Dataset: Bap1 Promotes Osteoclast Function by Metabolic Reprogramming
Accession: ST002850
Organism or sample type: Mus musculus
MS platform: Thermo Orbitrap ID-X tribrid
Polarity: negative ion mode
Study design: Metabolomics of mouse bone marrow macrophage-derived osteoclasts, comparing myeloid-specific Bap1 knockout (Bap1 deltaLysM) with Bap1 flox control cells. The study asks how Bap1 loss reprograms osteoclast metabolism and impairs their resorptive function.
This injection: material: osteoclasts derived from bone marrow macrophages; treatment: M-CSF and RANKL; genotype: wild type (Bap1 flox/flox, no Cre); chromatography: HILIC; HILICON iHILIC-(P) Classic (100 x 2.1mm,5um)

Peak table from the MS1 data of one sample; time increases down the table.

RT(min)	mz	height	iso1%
5.94	392.201	1.1e4	-
5.94	633.089	1.0e4	-
5.94	152.002	9.3e3	-
5.94	90.010	8.7e3	-
5.94	411.164	8.4e3	-
5.94	459.257	8.0e3	-
5.94	98.967	7.9e3	-
5.94	167.011	7.0e3	-
5.94	563.175	5.0e3	-
5.94	525.272	4.3e3	-
5.94	113.061	4.2e3	-
5.94	171.011	4.0e3	-
5.94	110.072	3.9e3	-
5.94	341.150	3.5e3	-
5.94	305.018	3.0e3	-
5.94	88.036	1.6e3	-
5.94	97.029	1.5e3	-
5.97	316.117	4.0e4	-
5.97	226.049	2.5e4	-
5.97	181.027	2.2e4	-
5.97	323.029	1.5e4	-
5.97	239.082	1.3e4	-
5.97	130.066	1.3e4	-
5.97	428.110	1.1e4	-
5.97	241.072	1.1e4	-
5.97	649.307	1.0e4	-
5.97	644.264	9.1e3	-
5.97	125.001	8.6e3	-
5.97	152.044	7.7e3	-
5.97	274.105	7.7e3	-
5.97	283.114	7.6e3	-
5.97	563.182	7.3e3	-
5.97	370.152	7.1e3	-
5.97	442.126	6.8e3	-
5.97	525.266	6.4e3	-
5.97	459.259	6.2e3	-
5.97	518.233	5.8e3	-
5.97	228.064	5.4e3	-
5.97	359.205	4.8e3	-
5.97	513.200	4.8e3	-
